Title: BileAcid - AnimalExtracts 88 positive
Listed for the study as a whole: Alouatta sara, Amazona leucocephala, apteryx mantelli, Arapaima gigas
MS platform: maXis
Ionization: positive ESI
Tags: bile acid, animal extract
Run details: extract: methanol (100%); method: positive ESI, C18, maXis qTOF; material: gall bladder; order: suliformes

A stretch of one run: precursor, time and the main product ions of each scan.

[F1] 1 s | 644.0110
major:
602.018; 644.011
minor:
435.978; 478.984; 553.209; 603.020; 617.983; 637.965; 641.041

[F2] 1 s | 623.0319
major:
477.990; 540.006; 558.018; 623.032
minor:
393.971; 413.979; 415.973; 455.987; 475.994; 541.007

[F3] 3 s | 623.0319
major:
477.990; 540.006; 558.017; 623.032
minor:
331.954; 393.971; 413.977; 415.972; 455.988; 475.994

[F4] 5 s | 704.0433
major:
644.010
minor:
518.001; 538.021; 540.005; 582.014; 602.019; 603.038; 645.020; 646.007; 677.983

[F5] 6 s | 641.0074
major:
602.026
minor:
286.004; 328.999; 582.028; 641.003

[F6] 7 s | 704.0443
major:
602.019; 644.012
minor:
300.976; 603.019; 641.000; 645.016

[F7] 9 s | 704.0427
major:
602.021; 644.012
minor:
102.971; 249.061; 540.011; 623.026; 645.009

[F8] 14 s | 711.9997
major:
158.966; 169.986; 226.951; 232.895; 242.926; 305.959; 644.007
minor:
106.951; 362.926; 430.912

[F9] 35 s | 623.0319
major:
475.994; 477.989; 540.006; 558.017; 623.031
minor:
393.971; 413.977; 415.973; 455.986; 541.008

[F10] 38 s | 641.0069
major:
602.018
minor:
311.090; 561.997; 603.026; 622.015

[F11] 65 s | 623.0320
major:
475.996; 477.989; 540.007; 558.016; 623.032
minor:
393.970; 413.977; 415.973; 455.987; 541.009

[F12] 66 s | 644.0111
major:
602.020; 644.013
minor:
448.772; 541.982; 603.025; 639.981

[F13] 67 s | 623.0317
major:
477.988; 540.006; 558.016; 623.032
minor:
393.971; 413.976; 415.973; 455.989; 475.994; 541.009

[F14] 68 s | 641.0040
major:
602.019
minor:
603.019; 641.013

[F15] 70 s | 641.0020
major:
602.019; 603.019
minor:
158.950; 168.043; 377.003; 586.807; 604.022; 631.003

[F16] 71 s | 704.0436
major:
602.020; 644.009
minor:
518.010; 622.028; 645.009; 685.982

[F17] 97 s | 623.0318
major:
477.990; 540.006; 558.017; 623.032
minor:
331.954; 393.970; 413.977; 415.973; 455.988; 475.993

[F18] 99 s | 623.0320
major:
477.990; 540.006; 558.017; 623.032
minor:
393.970; 413.976; 415.972; 455.989; 475.994; 541.009

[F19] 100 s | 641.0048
major:
602.024
minor:
343.061; 540.010

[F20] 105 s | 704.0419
major:
644.010
minor:
413.982; 582.020; 602.023; 622.060; 645.001

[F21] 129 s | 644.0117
major:
602.021; 644.013
minor:
224.009; 517.998; 540.007; 582.020; 637.965; 639.973

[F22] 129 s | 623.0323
major:
475.993; 477.990; 540.006; 558.015; 623.032
minor:
393.970; 413.975; 415.971; 455.988; 541.009

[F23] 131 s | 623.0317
major:
477.989; 540.005; 558.017; 623.031
minor:
331.954; 393.970; 413.977; 455.987; 475.993; 541.008

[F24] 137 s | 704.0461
major:
644.011
minor:
364.875; 522.698; 582.042; 590.831; 602.027; 614.781; 622.018; 645.003; 685.967

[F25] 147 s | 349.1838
major:
349.182
minor:
126.021; 138.983; 294.985

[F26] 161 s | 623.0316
major:
393.972; 477.989; 540.006; 558.017; 623.032
minor:
413.974; 415.973; 455.987; 475.994; 541.008

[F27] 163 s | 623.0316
major:
477.989; 540.007; 558.017; 623.032
minor:
331.953; 393.970; 415.974; 455.987; 475.995; 541.009

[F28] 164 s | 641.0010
major:
602.022
minor:
343.911; 365.905; 603.022; 618.221

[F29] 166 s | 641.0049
major:
540.005; 602.022
minor:
439.913; 603.030; 640.998

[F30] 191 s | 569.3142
major:
569.315
minor:
137.090; 148.003; 342.022; 345.209; 367.111; 472.200; 514.208; 538.205

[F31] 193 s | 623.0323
major:
393.971; 455.987; 475.994; 477.990; 540.006; 558.017; 623.031
minor:
331.953; 413.977; 541.008

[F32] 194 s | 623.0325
major:
393.970; 475.994; 477.989; 540.006; 558.015; 623.032
minor:
331.952; 413.978; 415.972; 455.987

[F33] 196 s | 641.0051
major:
602.017; 603.019; 641.005
minor:
341.108; 507.569; 562.010; 616.168; 622.033; 624.298

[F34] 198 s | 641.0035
major:
602.022
minor:
104.109; 582.022; 603.019

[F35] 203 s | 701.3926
major:
644.014; 701.393
minor:
516.513; 529.195; 622.043; 645.014

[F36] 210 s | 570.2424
major:
570.240
minor:
148.002; 498.197; 500.253; 517.214; 518.264; 536.273; 552.233; 553.231; 568.239

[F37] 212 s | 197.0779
major:
170.097; 171.104
minor:
135.119; 137.070; 143.076; 153.025; 157.087; 158.057; 172.106; 175.061

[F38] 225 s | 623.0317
major:
477.990; 540.006; 558.018; 623.032
minor:
393.971; 413.978; 415.974; 455.988; 475.994; 541.009

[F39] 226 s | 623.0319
major:
393.971; 475.995; 477.990; 540.007; 558.017; 623.032
minor:
413.977; 415.972; 455.987; 541.010

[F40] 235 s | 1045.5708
major:
460.253; 478.263; 479.264; 496.273; 497.277; 514.282; 515.284; 532.294; 536.265
minor:
537.269

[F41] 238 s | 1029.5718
major:
335.235; 460.250; 478.262; 496.272; 497.278; 514.281
minor:
462.266; 479.264; 480.277; 515.288

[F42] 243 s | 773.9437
major:
462.266; 463.270; 480.277; 498.287
minor:
337.252; 464.269; 481.280; 499.291; 516.299; 517.302

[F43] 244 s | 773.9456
major:
462.266; 463.270; 480.277; 498.288
minor:
337.252; 464.268; 481.281; 499.291; 516.299; 517.302

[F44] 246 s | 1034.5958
major:
462.266; 463.270; 480.277; 498.288
minor:
337.252; 464.268; 481.280; 499.291; 516.298; 1031.588

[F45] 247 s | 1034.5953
major:
462.267; 463.270; 480.277; 498.288
minor:
337.252; 464.268; 481.281; 499.292; 516.299; 1031.590

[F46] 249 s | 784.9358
major:
462.266; 463.270; 480.277; 498.287; 520.271; 538.280; 539.282
minor:
337.252; 481.281; 540.281

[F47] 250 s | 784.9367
major:
462.267; 463.270; 480.276; 498.286; 520.269; 538.281; 539.283
minor:
337.254; 481.283; 516.297

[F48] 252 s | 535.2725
major:
148.004; 337.252; 413.266; 462.266; 463.269; 484.248; 502.258
minor:
395.255; 500.215; 520.268

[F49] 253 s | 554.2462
major:
554.245
minor:
148.003; 184.075; 500.218; 516.187; 517.194; 518.223; 519.229; 536.235; 537.231

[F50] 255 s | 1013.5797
major:
462.267; 463.271; 480.280; 498.290; 516.299
minor:
337.254; 464.269; 481.280; 499.289; 517.303

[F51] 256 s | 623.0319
major:
393.970; 475.993; 477.989; 540.005; 558.016; 623.031
minor:
331.954; 413.977; 415.972; 455.987

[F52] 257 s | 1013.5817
major:
462.268; 463.270; 480.277; 481.280; 498.289; 516.299; 520.273
minor:
460.253; 464.271; 499.288

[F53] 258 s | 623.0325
major:
475.993; 477.989; 540.006; 558.017; 623.031
minor:
393.970; 413.977; 415.975; 455.989; 541.009

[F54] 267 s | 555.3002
major:
253.193; 377.283; 395.298; 396.305; 475.336; 500.284; 502.312; 518.291; 537.221; 538.220

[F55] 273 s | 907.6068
major:
354.278; 355.281; 372.290; 408.310; 464.281
minor:
337.253; 373.291; 390.300; 465.286; 482.291

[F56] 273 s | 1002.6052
major:
464.282; 465.285
minor:
339.268; 466.284; 482.293; 483.296; 500.303

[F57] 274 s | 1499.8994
major:
464.282; 465.285; 482.294; 483.295; 500.303; 999.601; 1000.605; 1001.602
minor:
466.283; 501.308

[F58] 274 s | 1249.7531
major:
464.282; 465.286; 482.294; 483.297; 500.304; 999.603; 1000.604
minor:
466.280; 484.299; 1001.615

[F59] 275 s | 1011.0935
major:
464.283; 482.292; 522.286; 523.290
minor:
465.285; 483.295; 500.301; 504.275; 524.288; 999.602

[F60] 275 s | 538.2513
major:
520.239; 538.250
minor:
148.004; 184.074; 457.352; 502.228; 503.229; 518.199; 521.244; 522.231

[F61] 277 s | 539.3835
major:
123.056; 253.197; 281.223; 363.303; 539.383
minor:
197.134; 201.164; 307.239; 381.312; 520.244

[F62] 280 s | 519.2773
major:
148.004; 339.265; 397.272; 464.283; 465.285; 486.264; 502.231; 504.275
minor:
126.022; 400.329

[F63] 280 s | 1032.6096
major:
464.283; 465.286; 482.293; 500.304
minor:
339.267; 399.325; 466.285; 483.296; 501.305; 952.651

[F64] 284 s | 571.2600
major:
553.247; 571.260
minor:
184.073; 437.208; 455.225; 473.322; 517.238; 520.316; 532.183; 533.185

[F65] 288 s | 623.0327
major:
477.989; 540.006; 558.016; 623.031
minor:
393.971; 413.977; 415.973; 455.986; 475.994; 541.008

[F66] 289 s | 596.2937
major:
596.294
minor:
148.004; 231.170; 255.215; 558.257; 560.278; 576.260; 578.278; 579.285; 594.277

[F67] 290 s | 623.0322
major:
475.995; 477.990; 540.006; 558.017; 623.032
minor:
331.954; 393.971; 413.978; 415.973; 455.988

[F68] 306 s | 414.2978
major:
412.282; 414.298
minor:
171.111; 199.149; 213.162; 227.175; 251.185; 253.200; 363.304; 395.297

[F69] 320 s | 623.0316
major:
455.987; 475.994; 477.989; 540.006; 558.016; 623.032
minor:
331.954; 393.971; 413.976; 415.973

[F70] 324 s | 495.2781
major:
184.074; 419.226
minor:
104.109; 125.002; 173.092; 173.137; 183.119; 197.129; 211.146; 397.313

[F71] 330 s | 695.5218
major:
359.255
minor:
184.074; 283.242; 284.249; 360.261; 361.260; 377.266; 378.274

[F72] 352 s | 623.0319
major:
455.988; 475.994; 477.989; 540.006; 558.017; 623.031
minor:
393.970; 413.977; 415.973; 541.007

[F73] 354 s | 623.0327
major:
475.994; 477.990; 540.006; 558.017; 623.032
minor:
331.953; 393.972; 413.977; 415.974; 455.987

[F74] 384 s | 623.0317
major:
393.971; 475.994; 477.990; 540.007; 558.017; 623.032
minor:
331.953; 413.978; 415.972; 455.986

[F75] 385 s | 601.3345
major:
341.305; 342.308
minor:
109.105; 123.117; 155.010; 184.075; 216.978; 261.041; 267.273; 268.276

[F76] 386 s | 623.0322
major:
393.971; 455.985; 475.993; 477.989; 540.006; 558.018; 623.032
minor:
331.954; 413.977; 415.973

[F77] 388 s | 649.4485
major:
184.074; 649.449
minor:
153.062; 185.078; 285.273; 293.236; 315.199; 325.237; 349.275; 622.018

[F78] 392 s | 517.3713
major:
517.371
minor:
184.074; 199.145; 209.143; 213.166; 352.987; 389.241; 462.270

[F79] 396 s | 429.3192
major:
311.295; 429.319
minor:
184.075; 189.040; 257.051; 312.299; 324.332; 335.164; 354.183; 371.191

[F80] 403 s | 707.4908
major:
184.073; 707.490
minor:
133.085; 185.077; 195.091; 277.215; 381.204; 504.308

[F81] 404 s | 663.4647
major:
663.464
minor:
133.086; 135.094; 184.074; 185.084; 267.061; 316.170; 335.033; 351.250; 479.340

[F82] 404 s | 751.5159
major:
184.073; 751.516
minor:
185.074; 327.184; 381.198; 463.266; 487.198; 515.218; 622.026; 691.922

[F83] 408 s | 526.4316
major:
133.086; 177.111; 184.074; 327.203
minor:
131.074; 185.084; 239.148; 283.177; 328.208; 375.178

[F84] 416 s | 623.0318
major:
393.973; 455.988; 475.995; 477.989; 540.007; 558.017; 623.032
minor:
413.977; 415.972; 541.008

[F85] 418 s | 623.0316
major:
393.971; 455.988; 475.993; 477.989; 540.006; 558.017; 623.032
minor:
331.951; 413.978; 415.972

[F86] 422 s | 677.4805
major:
184.075; 677.482
minor:
104.105; 125.006; 133.090; 185.076; 337.087; 347.226; 347.258; 367.273

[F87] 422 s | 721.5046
major:
184.074; 721.508
minor:
133.081; 146.982; 177.102; 185.074; 387.240; 391.284; 535.396; 536.397

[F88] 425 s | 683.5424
major:
184.074; 353.266; 354.272
minor:
185.074; 239.063; 351.245; 516.266; 565.438; 680.462

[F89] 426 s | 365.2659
major:
365.267
minor:
105.070; 151.098; 161.138; 174.981; 184.077; 195.102

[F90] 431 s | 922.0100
major:
922.010
minor:
184.074; 185.072; 379.280; 380.286; 411.220; 447.249; 462.260; 789.973; 790.043

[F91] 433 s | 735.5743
major:
184.073; 379.282
minor:
185.075; 377.311; 378.311; 380.285; 381.287

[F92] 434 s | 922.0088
major:
922.010
minor:
184.072; 291.224; 503.290; 510.172; 613.478; 677.994; 789.985; 802.502; 888.464

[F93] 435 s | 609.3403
major:
184.074; 609.341
minor:
176.153; 213.007; 247.084; 418.998; 607.420

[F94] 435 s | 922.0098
major:
922.010
minor:
104.106; 164.995; 184.075; 185.078; 374.310; 644.003; 677.971; 789.992; 838.665

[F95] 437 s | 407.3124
major:
184.073; 407.312
minor:
119.085; 145.012; 190.998; 237.127; 255.137

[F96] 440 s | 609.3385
major:
184.073; 609.341
minor:
131.069; 147.116; 171.101; 176.113; 310.162; 339.290; 551.151; 607.429

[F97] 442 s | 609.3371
major:
184.074; 609.343
minor:
125.001; 133.962; 184.105; 272.268; 607.382

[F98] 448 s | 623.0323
major:
393.971; 475.992; 477.989; 540.006; 558.018; 623.033
minor:
331.953; 413.978; 455.987; 541.009

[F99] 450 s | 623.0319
major:
393.969; 455.988; 475.994; 477.990; 540.007; 558.016; 623.032
minor:
331.954; 413.977; 541.010

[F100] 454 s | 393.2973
major:
393.299
minor:
123.077; 149.021; 184.074; 191.118; 309.172; 391.175

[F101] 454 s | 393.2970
major:
393.298
minor:
95.090; 149.024; 151.982; 157.017; 184.068; 209.048; 236.233; 264.265; 327.164

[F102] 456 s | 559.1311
major:
559.133
minor:
184.072; 223.063; 225.044; 299.065; 300.061; 301.062; 356.074; 357.066; 358.070

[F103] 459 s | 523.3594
major:
184.075; 523.359
minor:
104.105; 125.003; 313.292

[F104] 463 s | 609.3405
major:
609.339
minor:
147.115; 184.069; 197.072; 284.261; 293.017; 407.311; 481.265; 579.391; 607.390

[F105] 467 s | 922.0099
major:
184.074; 922.009
minor:
139.149; 305.984; 505.364; 677.985; 754.514; 780.549; 789.986

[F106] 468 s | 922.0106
major:
922.008
minor:
178.119; 184.074; 268.263; 289.985; 306.000; 549.462; 678.991; 789.988; 858.511

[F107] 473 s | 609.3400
major:
184.073; 609.341
minor:
207.179; 239.236; 244.849; 282.241; 283.276; 351.268; 592.438; 607.414

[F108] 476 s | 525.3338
major:
525.334
minor:
125.003; 139.115; 184.071; 185.080; 319.163; 341.252; 449.274; 522.599; 523.594

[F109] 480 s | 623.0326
major:
393.971; 475.993; 477.989; 540.005; 558.018; 623.031
minor:
413.976; 415.973; 455.987; 541.012

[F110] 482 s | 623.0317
major:
475.994; 477.988; 540.006; 558.016; 623.031
minor:
393.969; 413.976; 415.972; 455.988; 541.009

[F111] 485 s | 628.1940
major:
223.064; 225.043; 285.010; 299.062; 303.020; 355.069; 356.072; 357.068; 359.027
minor:
371.102

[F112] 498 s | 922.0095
major:
922.009
minor:
184.074; 305.984; 462.266; 480.290; 692.985; 783.569; 790.984

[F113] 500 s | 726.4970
major:
126.023; 184.074; 208.064; 227.143; 319.241; 337.252; 462.268; 463.270
minor:
338.254; 464.265

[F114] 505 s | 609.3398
major:
609.339
minor:
95.091; 118.941; 184.072; 226.180; 313.274; 443.309; 606.426; 607.401; 607.469

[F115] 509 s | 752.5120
major:
126.021; 184.072; 227.141; 319.239; 337.252; 462.266; 463.270
minor:
146.982; 185.079; 199.148

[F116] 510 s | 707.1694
major:
357.069; 707.169
minor:
184.073; 223.065; 299.061; 300.062; 301.059; 355.069; 356.070; 361.027

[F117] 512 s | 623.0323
major:
393.971; 475.993; 477.989; 540.006; 558.016; 623.031
minor:
331.953; 413.978; 415.974; 455.988

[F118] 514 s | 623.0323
major:
393.971; 475.992; 477.989; 540.006; 558.016; 623.032
minor:
413.977; 415.972; 455.987; 541.009
